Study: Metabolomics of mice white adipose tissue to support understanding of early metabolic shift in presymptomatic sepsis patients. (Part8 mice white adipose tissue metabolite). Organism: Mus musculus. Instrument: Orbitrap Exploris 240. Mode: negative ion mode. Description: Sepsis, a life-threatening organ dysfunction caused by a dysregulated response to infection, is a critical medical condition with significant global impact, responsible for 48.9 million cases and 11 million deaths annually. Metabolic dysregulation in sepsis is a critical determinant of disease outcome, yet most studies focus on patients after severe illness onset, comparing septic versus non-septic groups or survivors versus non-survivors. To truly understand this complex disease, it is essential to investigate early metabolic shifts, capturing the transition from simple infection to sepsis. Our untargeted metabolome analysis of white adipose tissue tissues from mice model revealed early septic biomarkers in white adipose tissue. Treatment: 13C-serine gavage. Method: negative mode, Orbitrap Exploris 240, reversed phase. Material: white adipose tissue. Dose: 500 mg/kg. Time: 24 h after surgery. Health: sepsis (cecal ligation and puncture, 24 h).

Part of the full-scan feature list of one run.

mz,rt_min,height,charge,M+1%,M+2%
166.994,11.62,4.2e4,-,-,-
557.813,11.62,3.1e4,-,-,-
472.812,11.62,3.0e4,-,-,-
102.934,11.63,8.1e4,-,-,-
690.751,11.63,3.5e4,-,-,-
180.919,11.63,3.4e4,-,-,-
204.974,11.63,3.3e4,-,-,-
404.954,11.63,3.1e4,-,-,-
128.871,11.63,3.1e4,-,-,-
191.946,11.63,3.0e4,-,-,-
223.901,11.65,1.3e5,-,-,-
463.890,11.65,4.6e4,-,-,-
790.694,11.65,3.0e4,-,-,-
339.233,11.66,4.9e4,-,-,-
348.839,11.66,3.9e4,-,-,-
309.857,11.67,4.4e4,-,-,-
365.884,11.67,3.8e4,-,-,-
104.929,11.68,4.1e4,-,-,-
611.717,11.68,3.5e4,-,-,-
219.951,11.70,1.1e5,-,-,-
176.949,11.70,4.3e4,-,-,-
251.915,11.70,3.7e4,-,-,-
244.884,11.70,3.4e4,-,-,-
591.762,11.70,3.3e4,-,-,-
496.790,11.71,3.9e4,-,-,-
766.696,11.71,3.6e4,-,-,-
679.704,11.71,3.6e4,-,-,-
209.928,11.71,3.6e4,-,-,-
343.893,11.72,4.2e4,-,-,-
407.879,11.72,3.4e4,-,-,-
357.922,11.72,3.3e4,-,-,-
550.800,11.72,3.1e4,-,-,-
102.934,11.73,7.5e4,-,-,-
556.720,11.73,4.5e4,-,-,-
314.848,11.73,3.4e4,-,-,-
149.004,11.74,4.8e4,-,-,-
522.776,11.74,3.3e4,-,-,-
328.890,11.74,3.0e4,-,-,-
680.058,11.75,1.6e5,1,55,37
670.029,11.75,1.1e5,1,51,76
305.870,11.75,3.8e4,-,-,-
398.887,11.75,3.7e4,-,-,-
603.795,11.75,3.2e4,-,-,-
147.947,11.76,4.5e4,-,-,-
158.939,11.76,3.8e4,-,-,-
171.947,11.76,3.7e4,-,-,-
246.908,11.76,3.0e4,-,-,-
141.868,11.77,4.0e4,-,-,-
161.885,11.77,3.2e4,-,-,-
790.696,11.77,3.0e4,-,-,-
102.934,11.78,9.1e4,-,-,-
462.878,11.78,9.0e4,-,-,-
174.926,11.78,4.5e4,-,-,-
582.880,11.78,4.1e4,-,-,-
744.784,11.78,4.0e4,-,-,-
372.901,11.78,3.2e4,-,-,-
141.936,11.78,3.2e4,-,-,-
186.888,11.78,3.2e4,-,-,-
193.997,11.79,3.5e4,-,-,-
264.889,11.79,3.4e4,-,-,-
641.777,11.79,3.2e4,-,-,-
147.942,11.82,3.4e4,-,-,-
557.871,11.82,3.3e4,-,-,-
320.833,11.82,3.3e4,-,-,-
483.792,11.82,3.1e4,-,-,-
154.974,11.83,3.7e4,-,-,-
450.842,11.83,3.1e4,-,-,-
288.936,11.84,4.5e4,-,-,-
173.876,11.85,3.2e4,-,-,-
418.846,11.85,3.0e4,-,-,-
208.977,11.86,3.7e4,-,-,-
530.792,11.87,4.0e4,-,-,-
477.778,11.87,3.9e4,-,-,-
793.691,11.87,3.4e4,-,-,-
538.826,11.87,3.3e4,-,-,-
162.933,11.87,3.2e4,-,-,-
172.894,11.88,5.7e4,-,-,-
319.890,11.88,3.9e4,-,-,-
617.768,11.88,3.6e4,-,-,-
219.951,11.89,1.1e5,-,-,-
538.801,11.89,4.4e4,-,-,-
748.724,11.89,3.6e4,-,-,-
357.922,11.89,3.6e4,-,-,-
176.949,11.89,3.5e4,-,-,-
539.825,11.89,3.2e4,-,-,-
262.858,11.89,3.1e4,-,-,-
297.925,11.90,4.5e4,-,-,-
154.974,11.90,4.1e4,-,-,-
541.824,11.90,3.9e4,-,-,-
535.807,11.90,3.4e4,-,-,-
488.779,11.90,3.1e4,-,-,-
189.889,11.90,3.0e4,-,-,-
348.839,11.91,3.7e4,-,-,-
321.872,11.91,3.6e4,-,-,-
464.164,11.91,3.6e4,-,-,-
214.880,11.91,3.2e4,-,-,-
241.914,11.93,6.9e4,-,-,-
209.919,11.94,4.7e4,-,-,-
259.919,11.94,3.6e4,-,-,-
228.897,11.94,3.5e4,-,-,-
